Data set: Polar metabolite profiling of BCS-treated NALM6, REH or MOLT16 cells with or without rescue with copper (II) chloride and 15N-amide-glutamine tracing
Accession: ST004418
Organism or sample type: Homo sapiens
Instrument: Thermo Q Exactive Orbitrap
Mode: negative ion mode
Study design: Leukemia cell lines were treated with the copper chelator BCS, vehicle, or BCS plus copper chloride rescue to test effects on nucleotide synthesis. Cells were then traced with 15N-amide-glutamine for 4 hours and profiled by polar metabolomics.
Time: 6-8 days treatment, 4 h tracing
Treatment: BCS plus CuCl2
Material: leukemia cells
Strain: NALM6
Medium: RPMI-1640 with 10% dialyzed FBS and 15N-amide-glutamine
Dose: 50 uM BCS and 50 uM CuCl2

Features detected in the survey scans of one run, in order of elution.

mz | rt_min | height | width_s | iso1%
165.998 | 7.26 | 1.1e6 | 13 | -
117.021 | 7.26 | 9.9e5 | 6 | -
207.052 | 7.26 | 9.6e5 | 10 | -
154.016 | 7.26 | 7.4e5 | 27 | -
71.014 | 7.26 | 7.2e5 | 6 | -
120.072 | 7.26 | 7.1e5 | 16 | -
136.042 | 7.26 | 6.1e5 | 28 | -
140.001 | 7.26 | 6.0e5 | 10 | -
83.014 | 7.26 | 5.5e5 | 6 | -
157.125 | 7.26 | 5.4e5 | 28 | -
116.037 | 7.26 | 4.8e5 | 6 | -
256.047 | 7.26 | 4.3e5 | 7 | -
197.032 | 7.26 | 4.1e5 | 12 | -
174.042 | 7.26 | 3.8e5 | 16 | -
134.051 | 7.26 | 3.7e5 | 9 | -
155.048 | 7.26 | 3.5e5 | 10 | -
133.016 | 7.26 | 3.5e5 | 16 | -
203.021 | 7.26 | 2.9e5 | 10 | -
187.026 | 7.26 | 2.8e5 | 10 | -
98.025 | 7.26 | 2.8e5 | 13 | -
114.021 | 7.26 | 2.8e5 | 6 | -
193.036 | 7.26 | 2.7e5 | 6 | -
283.265 | 7.26 | 2.7e5 | 4 | -
122.026 | 7.26 | 2.6e5 | 21 | -
86.025 | 7.26 | 2.5e5 | 4 | -
556.024 | 7.26 | 2.5e5 | 4 | -
381.032 | 7.26 | 2.4e5 | 9 | -
203.038 | 7.26 | 2.4e5 | 9 | -
76.012 | 7.26 | 2.3e5 | 6 | -
189.005 | 7.26 | 2.1e5 | 6 | -
72.993 | 7.26 | 1.9e5 | 7 | -
153.994 | 7.26 | 1.9e5 | 9 | -
202.037 | 7.26 | 1.7e5 | 10 | -
153.068 | 7.26 | 1.7e5 | 10 | -
230.011 | 7.29 | 1.5e6 | 4 | 16
142.016 | 7.29 | 7.2e5 | 12 | -
127.005 | 7.29 | 4.5e5 | 28 | -
782.947 | 7.29 | 3.5e5 | 7 | -
115.061 | 7.29 | 3.0e5 | 19 | -
192.053 | 7.29 | 2.5e5 | 10 | -
386.973 | 7.29 | 2.3e5 | 3 | -
579.001 | 7.29 | 2.2e5 | 10 | -
291.975 | 7.29 | 2.1e5 | 9 | -
274.057 | 7.29 | 2.0e5 | 7 | -
586.993 | 7.33 | 1.3e6 | 5 | 25
275.022 | 7.33 | 1.0e6 | 3 | 11
323.063 | 7.33 | 8.7e5 | 9 | -
555.021 | 7.33 | 8.5e5 | 9 | -
409.044 | 7.33 | 7.2e5 | 3 | -
557.018 | 7.33 | 4.3e5 | 7 | 28
378.988 | 7.33 | 2.9e5 | 4 | -
390.049 | 7.33 | 2.2e5 | 3 | -
393.050 | 7.33 | 2.0e5 | 3 | -
353.037 | 7.33 | 1.9e5 | 4 | -
493.065 | 7.33 | 1.7e5 | 4 | -
423.059 | 7.33 | 1.7e5 | 3 | -
321.001 | 7.34 | 3.0e6 | 3 | -
172.027 | 7.34 | 3.0e6 | 12 | -
363.038 | 7.34 | 2.2e6 | 3 | 13
233.031 | 7.34 | 1.9e6 | 10 | 9
382.966 | 7.34 | 1.8e6 | 3 | 13
121.001 | 7.34 | 1.7e6 | 7 | -
304.068 | 7.34 | 1.5e6 | 6 | 10
159.012 | 7.34 | 1.4e6 | 9 | -
361.023 | 7.34 | 1.3e6 | 3 | 11
335.063 | 7.34 | 1.3e6 | 5 | 21
241.021 | 7.34 | 9.3e5 | 9 | -
518.964 | 7.34 | 8.2e5 | 3 | 16
150.003 | 7.34 | 6.9e5 | 9 | -
362.042 | 7.34 | 5.8e5 | 3 | -
217.036 | 7.34 | 5.8e5 | 10 | -
249.062 | 7.34 | 5.4e5 | 3 | -
112.990 | 7.34 | 5.0e5 | 6 | -
593.960 | 7.34 | 4.9e5 | 3 | -
143.109 | 7.34 | 4.9e5 | 27 | -
406.044 | 7.34 | 4.9e5 | 3 | -
247.027 | 7.34 | 4.6e5 | 4 | -
294.994 | 7.34 | 4.3e5 | 3 | -
123.016 | 7.34 | 4.3e5 | 7 | -
393.038 | 7.34 | 4.2e5 | 3 | -
287.041 | 7.34 | 3.9e5 | 3 | -
337.013 | 7.34 | 3.8e5 | 6 | -
231.052 | 7.34 | 3.8e5 | 4 | -
288.976 | 7.34 | 3.7e5 | 4 | -
275.041 | 7.34 | 3.6e5 | 6 | -
333.047 | 7.34 | 3.5e5 | 7 | -
141.021 | 7.34 | 3.3e5 | 9 | -
307.068 | 7.34 | 3.3e5 | 7 | -
504.081 | 7.34 | 3.2e5 | 3 | -
373.022 | 7.34 | 3.1e5 | 4 | -
245.031 | 7.34 | 3.0e5 | 3 | -
291.009 | 7.34 | 2.9e5 | 7 | -
322.997 | 7.34 | 2.9e5 | 3 | -
235.047 | 7.34 | 2.8e5 | 3 | -
291.036 | 7.34 | 2.8e5 | 3 | -
381.971 | 7.34 | 2.8e5 | 3 | -
292.012 | 7.34 | 2.8e5 | 4 | -
171.042 | 7.34 | 2.7e5 | 13 | -
360.027 | 7.34 | 2.7e5 | 4 | -
431.095 | 7.34 | 2.7e5 | 5 | -
408.047 | 7.34 | 2.6e5 | 4 | -
315.018 | 7.34 | 2.6e5 | 4 | -
407.064 | 7.34 | 2.5e5 | 4 | -
319.048 | 7.34 | 2.5e5 | 4 | -
289.057 | 7.34 | 2.5e5 | 3 | -
352.016 | 7.34 | 2.4e5 | 9 | -
231.015 | 7.34 | 2.4e5 | 4 | -
353.008 | 7.34 | 2.3e5 | 3 | -
187.099 | 7.34 | 2.3e5 | 15 | -
215.068 | 7.34 | 2.2e5 | 6 | -
247.047 | 7.34 | 2.2e5 | 8 | -
232.007 | 7.34 | 2.1e5 | 4 | -
273.062 | 7.34 | 2.1e5 | 9 | -
565.004 | 7.34 | 2.0e5 | 4 | -
152.997 | 7.34 | 2.0e5 | 9 | -
201.983 | 7.34 | 1.9e5 | 12 | -
347.044 | 7.34 | 1.9e5 | 7 | -
263.041 | 7.34 | 1.8e5 | 7 | -
123.010 | 7.34 | 1.8e5 | 16 | -
189.042 | 7.34 | 1.7e5 | 9 | -
169.016 | 7.34 | 1.7e5 | 6 | -
335.044 | 7.34 | 1.7e5 | 4 | -
273.073 | 7.34 | 1.7e5 | 9 | -
447.060 | 7.34 | 1.7e5 | 7 | -
152.037 | 7.36 | 2.8e5 | 24 | -
115.078 | 7.36 | 2.8e5 | 28 | -
126.021 | 7.36 | 2.7e5 | 12 | -
426.938 | 7.38 | 1.9e6 | 2 | 16
229.987 | 7.38 | 1.5e6 | 3 | -
350.976 | 7.38 | 1.4e6 | 3 | -
276.988 | 7.38 | 1.1e6 | 6 | -
394.945 | 7.38 | 1.0e6 | 5 | -
260.994 | 7.38 | 8.0e5 | 2 | 12
303.975 | 7.38 | 6.6e5 | 2 | -
275.980 | 7.38 | 6.1e5 | 3 | -
273.977 | 7.38 | 5.9e5 | 2 | 15
261.981 | 7.38 | 2.9e5 | 3 | -
231.990 | 7.38 | 2.2e5 | 4 | -
321.985 | 7.38 | 2.1e5 | 5 | -
395.008 | 7.38 | 1.8e5 | 6 | -
188.021 | 7.39 | 2.2e5 | 7 | -
161.011 | 7.41 | 1.2e6 | 9 | -
103.004 | 7.41 | 4.8e5 | 7 | -
315.017 | 7.41 | 4.2e5 | 4 | -
102.020 | 7.41 | 2.5e5 | 7 | -
106.042 | 7.41 | 2.3e5 | 7 | -
113.998 | 7.41 | 1.9e5 | 6 | -
317.052 | 7.43 | 1.8e5 | 6 | -
147.031 | 7.44 | 2.6e6 | 19 | -
85.030 | 7.44 | 1.5e6 | 12 | -
229.987 | 7.44 | 1.1e6 | 3 | -
126.907 | 7.44 | 6.1e5 | 10 | -
255.234 | 7.44 | 6.0e5 | 4 | -
405.029 | 7.44 | 5.7e5 | 4 | 15
294.994 | 7.44 | 4.9e5 | 4 | -
278.013 | 7.44 | 4.6e5 | 3 | 13
228.997 | 7.44 | 4.5e5 | 3 | -
245.040 | 7.44 | 4.2e5 | 3 | -
110.026 | 7.44 | 3.7e5 | 15 | -
141.021 | 7.44 | 3.6e5 | 18 | -
303.036 | 7.44 | 3.1e5 | 4 | -
201.053 | 7.44 | 3.0e5 | 10 | -
229.978 | 7.44 | 3.0e5 | 4 | -
296.476 | 7.44 | 2.8e5 | 6 | 26
219.052 | 7.44 | 2.8e5 | 12 | -
465.070 | 7.44 | 2.6e5 | 5 | -
165.021 | 7.44 | 1.9e5 | 19 | -
166.016 | 7.44 | 1.7e5 | 22 | -
244.047 | 7.44 | 1.7e5 | 3 | -
362.994 | 7.51 | 2.1e6 | 3 | 15
426.938 | 7.51 | 2.1e6 | 3 | 14
275.980 | 7.51 | 1.9e6 | 3 | -
303.975 | 7.51 | 1.8e6 | 3 | -
273.977 | 7.51 | 1.8e6 | 3 | -
276.988 | 7.51 | 1.6e6 | 3 | -
275.014 | 7.51 | 1.6e6 | 3 | 13
351.012 | 7.51 | 1.3e6 | 3 | -
380.987 | 7.51 | 1.2e6 | 3 | -
409.044 | 7.51 | 1.1e6 | 4 | 16
422.997 | 7.51 | 9.8e5 | 6 | -
261.981 | 7.51 | 8.4e5 | 3 | -
228.014 | 7.51 | 8.2e5 | 3 | 14
265.057 | 7.51 | 7.5e5 | 6 | -
321.001 | 7.51 | 6.9e5 | 3 | -
322.003 | 7.51 | 6.7e5 | 3 | -
363.038 | 7.51 | 6.4e5 | 4 | -
397.041 | 7.51 | 6.2e5 | 4 | 16
395.174 | 7.51 | 5.5e5 | 5 | -
232.974 | 7.51 | 5.4e5 | 3 | -
233.982 | 7.51 | 5.3e5 | 3 | -
293.176 | 7.51 | 4.9e5 | 3 | 15
283.265 | 7.51 | 4.6e5 | 3 | 22
416.948 | 7.51 | 4.2e5 | 4 | -
269.040 | 7.51 | 4.2e5 | 3 | -
287.059 | 7.51 | 4.0e5 | 3 | -
593.960 | 7.51 | 3.8e5 | 3 | -
278.013 | 7.51 | 3.5e5 | 3 | -
242.983 | 7.51 | 3.5e5 | 3 | -
321.986 | 7.51 | 3.3e5 | 3 | -
241.021 | 7.51 | 3.0e5 | 3 | -
277.996 | 7.51 | 2.9e5 | 3 | -
227.006 | 7.51 | 2.9e5 | 3 | -
226.019 | 7.51 | 2.5e5 | 3 | -
408.060 | 7.51 | 2.4e5 | 4 | -
394.751 | 7.51 | 2.3e5 | 3 | -
301.011 | 7.51 | 2.2e5 | 3 | -
406.992 | 7.51 | 2.1e5 | 4 | -
398.956 | 7.51 | 2.1e5 | 3 | -
245.016 | 7.51 | 1.9e5 | 6 | -
277.944 | 7.51 | 1.8e5 | 3 | -
362.042 | 7.51 | 1.8e5 | 4 | -
190.095 | 7.51 | 1.8e6 | 7 | -
461.075 | 7.51 | 1.8e6 | 4 | 20
289.030 | 7.51 | 1.6e6 | 4 | 15
180.068 | 7.51 | 1.4e6 | 16 | -
242.029 | 7.51 | 9.7e5 | 9 | 19
233.031 | 7.51 | 8.4e5 | 4 | -
790.939 | 7.51 | 8.3e5 | 4 | -
406.044 | 7.51 | 6.9e5 | 6 | 16
382.966 | 7.51 | 6.3e5 | 4 | -
245.040 | 7.51 | 4.1e5 | 4 | -
460.079 | 7.51 | 4.1e5 | 4 | -
243.052 | 7.51 | 3.8e5 | 4 | 8
272.003 | 7.51 | 2.9e5 | 6 | -
319.988 | 7.51 | 2.8e5 | 5 | 14
401.058 | 7.51 | 2.6e5 | 3 | -
164.990 | 7.51 | 2.5e5 | 16 | -
298.003 | 7.51 | 2.4e5 | 6 | -
113.026 | 7.51 | 2.3e5 | 21 | -
387.821 | 7.51 | 2.1e5 | 8 | -
286.920 | 7.51 | 1.8e5 | 8 | -
316.740 | 7.51 | 1.7e5 | 3 | -
405.048 | 7.51 | 1.7e5 | 8 | -
453.089 | 7.53 | 3.7e5 | 12 | 19
304.036 | 7.54 | 1.7e6 | 10 | -
426.938 | 7.58 | 1.3e6 | 3 | -
276.988 | 7.58 | 7.9e5 | 3 | -
383.048 | 7.58 | 2.1e6 | 3 | -
106.024 | 7.58 | 1.1e6 | 7 | -
103.004 | 7.58 | 3.8e5 | 7 | -
107.025 | 7.58 | 2.8e5 | 6 | -
297.047 | 7.58 | 2.6e5 | 9 | -
401.058 | 7.58 | 2.2e5 | 9 | -
105.023 | 7.58 | 1.9e5 | 6 | -
128.001 | 7.58 | 1.8e5 | 6 | -
72.993 | 7.58 | 1.7e5 | 7 | -
375.074 | 7.63 | 2.0e6 | 3 | 13
461.075 | 7.63 | 1.2e6 | 3 | -
320.043 | 7.63 | 9.4e5 | 7 | 11
212.076 | 7.63 | 9.2e5 | 44 | -
289.029 | 7.63 | 8.3e5 | 4 | -
110.993 | 7.63 | 7.5e5 | 6 | -
397.041 | 7.63 | 5.3e5 | 4 | -
189.022 | 7.63 | 5.2e5 | 12 | -
255.234 | 7.63 | 4.9e5 | 4 | -
476.086 | 7.63 | 4.7e5 | 4 | -
243.052 | 7.63 | 4.6e5 | 4 | -
390.037 | 7.63 | 4.5e5 | 6 | -
201.042 | 7.63 | 4.4e5 | 6 | -
293.052 | 7.63 | 4.4e5 | 4 | -
374.078 | 7.63 | 4.3e5 | 6 | -
275.041 | 7.63 | 3.6e5 | 7 | -
168.014 | 7.63 | 3.3e5 | 7 | -
460.079 | 7.63 | 2.9e5 | 4 | -
531.117 | 7.63 | 2.6e5 | 4 | 22
319.047 | 7.63 | 2.5e5 | 7 | -
245.040 | 7.63 | 2.4e5 | 4 | -
253.003 | 7.63 | 2.0e5 | 12 | -
479.085 | 7.63 | 2.0e5 | 7 | -
233.982 | 7.66 | 3.1e6 | 3 | -
205.987 | 7.66 | 3.1e6 | 4 | -
124.000 | 7.66 | 3.0e6 | 6 | -
200.019 | 7.66 | 2.7e6 | 6 | -
586.993 | 7.66 | 2.6e6 | 3 | -
275.014 | 7.66 | 2.3e6 | 3 | 13
199.011 | 7.66 | 2.3e6 | 4 | -
227.006 | 7.66 | 2.2e6 | 3 | -
245.982 | 7.66 | 2.1e6 | 3 | -
242.983 | 7.66 | 2.1e6 | 3 | -
362.993 | 7.66 | 2.0e6 | 3 | -
168.985 | 7.66 | 1.8e6 | 6 | -
123.017 | 7.66 | 1.5e6 | 4 | -
124.996 | 7.66 | 1.5e6 | 4 | -
132.058 | 7.66 | 1.3e6 | 6 | -
230.982 | 7.66 | 1.2e6 | 3 | -
395.174 | 7.66 | 1.1e6 | 3 | 17
164.990 | 7.66 | 1.1e6 | 6 | -
241.021 | 7.66 | 1.1e6 | 4 | -
244.974 | 7.66 | 1.0e6 | 3 | -
150.003 | 7.66 | 9.4e5 | 4 | -
98.743 | 7.66 | 8.9e5 | 6 | -
321.001 | 7.66 | 8.6e5 | 3 | -
416.948 | 7.66 | 7.9e5 | 3 | -
120.058 | 7.66 | 7.3e5 | 6 | -
193.009 | 7.66 | 7.1e5 | 6 | -
398.956 | 7.66 | 7.0e5 | 3 | -
242.029 | 7.66 | 6.9e5 | 4 | 23
228.979 | 7.66 | 6.8e5 | 4 | -
277.944 | 7.66 | 6.7e5 | 3 | -
256.974 | 7.66 | 6.6e5 | 4 | -
394.751 | 7.66 | 6.4e5 | 4 | -
287.059 | 7.66 | 6.3e5 | 3 | -
277.976 | 7.66 | 6.2e5 | 4 | -
165.042 | 7.66 | 6.2e5 | 7 | -
148.995 | 7.66 | 6.2e5 | 4 | -
269.040 | 7.66 | 5.9e5 | 4 | -
121.054 | 7.66 | 5.8e5 | 6 | -
148.053 | 7.66 | 5.6e5 | 6 | -
133.054 | 7.66 | 5.5e5 | 6 | -
422.997 | 7.66 | 5.5e5 | 3 | -
171.069 | 7.66 | 5.5e5 | 6 | -
135.058 | 7.66 | 5.5e5 | 6 | -
245.972 | 7.66 | 5.4e5 | 3 | -
301.012 | 7.66 | 5.3e5 | 3 | -
184.962 | 7.66 | 5.1e5 | 6 | -
226.010 | 7.66 | 4.8e5 | 4 | -
165.998 | 7.66 | 4.5e5 | 6 | -
136.053 | 7.66 | 4.5e5 | 6 | -
321.985 | 7.66 | 4.3e5 | 3 | -
381.989 | 7.66 | 4.0e5 | 3 | -
122.038 | 7.66 | 3.9e5 | 6 | -
410.960 | 7.66 | 3.8e5 | 3 | -
408.060 | 7.66 | 3.8e5 | 3 | -
588.992 | 7.66 | 3.3e5 | 4 | -
166.056 | 7.66 | 3.2e5 | 6 | -
156.014 | 7.66 | 3.2e5 | 10 | -
242.177 | 7.66 | 3.1e5 | 4 | -
277.996 | 7.66 | 3.1e5 | 3 | -
108.005 | 7.66 | 2.9e5 | 4 | -
226.019 | 7.66 | 2.8e5 | 4 | -
154.986 | 7.66 | 2.8e5 | 6 | -
172.959 | 7.66 | 2.8e5 | 4 | -
228.997 | 7.66 | 2.7e5 | 3 | -
121.042 | 7.66 | 2.6e5 | 4 | -
118.043 | 7.66 | 2.6e5 | 6 | -
150.069 | 7.66 | 2.5e5 | 4 | -
245.016 | 7.66 | 2.5e5 | 4 | -
322.059 | 7.66 | 2.2e5 | 4 | -
372.958 | 7.66 | 2.2e5 | 4 | -
280.058 | 7.66 | 2.2e5 | 4 | -
278.013 | 7.66 | 2.1e5 | 4 | -
368.009 | 7.66 | 2.1e5 | 4 | -
189.053 | 7.66 | 2.0e5 | 10 | -
291.083 | 7.66 | 1.9e5 | 4 | -
292.965 | 7.66 | 1.9e5 | 4 | -
214.037 | 7.66 | 1.8e5 | 6 | -
382.982 | 7.66 | 1.8e5 | 6 | -
209.031 | 7.68 | 4.7e5 | 15 | -
398.058 | 7.68 | 2.4e5 | 14 | -
206.032 | 7.71 | 1.5e6 | 21 | -
80.965 | 7.71 | 1.1e6 | 7 | -
88.004 | 7.71 | 4.4e5 | 7 | -
74.025 | 7.71 | 3.6e5 | 6 | -
380.987 | 7.75 | 2.7e6 | 3 | 15
275.014 | 7.75 | 2.2e6 | 3 | -
362.994 | 7.75 | 2.1e6 | 3 | 19
245.982 | 7.75 | 2.0e6 | 4 | -
258.979 | 7.75 | 1.9e6 | 10 | -
321.001 | 7.75 | 1.7e6 | 3 | 17
301.012 | 7.75 | 1.2e6 | 3 | -
230.982 | 7.75 | 1.1e6 | 4 | -
416.948 | 7.75 | 1.1e6 | 3 | -
269.040 | 7.75 | 1.0e6 | 4 | -
422.997 | 7.75 | 9.4e5 | 6 | -
398.956 | 7.75 | 9.1e5 | 3 | -
379.007 | 7.75 | 5.6e5 | 3 | -
228.997 | 7.75 | 3.4e5 | 4 | -
109.042 | 7.76 | 3.0e6 | 6 | -
227.006 | 7.76 | 2.9e6 | 3 | -
75.009 | 7.76 | 2.3e6 | 7 | -
272.003 | 7.76 | 2.0e6 | 4 | -
136.053 | 7.76 | 1.6e6 | 6 | -
106.997 | 7.76 | 1.5e6 | 6 | -
83.025 | 7.76 | 1.3e6 | 6 | -
99.009 | 7.76 | 1.3e6 | 6 | -
89.025 | 7.76 | 1.2e6 | 7 | -
277.996 | 7.76 | 9.2e5 | 4 | -
183.001 | 7.76 | 7.6e5 | 6 | -
256.974 | 7.76 | 7.1e5 | 3 | -
367.007 | 7.76 | 6.4e5 | 5 | -
91.030 | 7.76 | 5.6e5 | 6 | -
321.985 | 7.76 | 5.3e5 | 4 | -
287.059 | 7.76 | 5.0e5 | 4 | -
98.025 | 7.76 | 4.9e5 | 7 | -
100.041 | 7.76 | 4.6e5 | 7 | -
86.025 | 7.76 | 4.0e5 | 7 | -
246.006 | 7.76 | 3.3e5 | 4 | -
82.030 | 7.76 | 2.6e5 | 7 | -
594.979 | 7.76 | 2.3e5 | 12 | -
379.033 | 7.76 | 2.0e5 | 6 | -
115.042 | 7.76 | 2.0e5 | 7 | -
99.020 | 7.76 | 2.0e5 | 7 | -
244.008 | 7.76 | 1.8e5 | 5 | -
177.042 | 7.78 | 2.1e5 | 7 | -
375.075 | 7.80 | 3.0e6 | 6 | -
409.044 | 7.80 | 2.6e6 | 4 | -
257.031 | 7.80 | 2.1e6 | 6 | -
382.966 | 7.80 | 1.9e6 | 6 | -
323.044 | 7.80 | 1.7e6 | 4 | -
363.038 | 7.80 | 1.3e6 | 4 | -
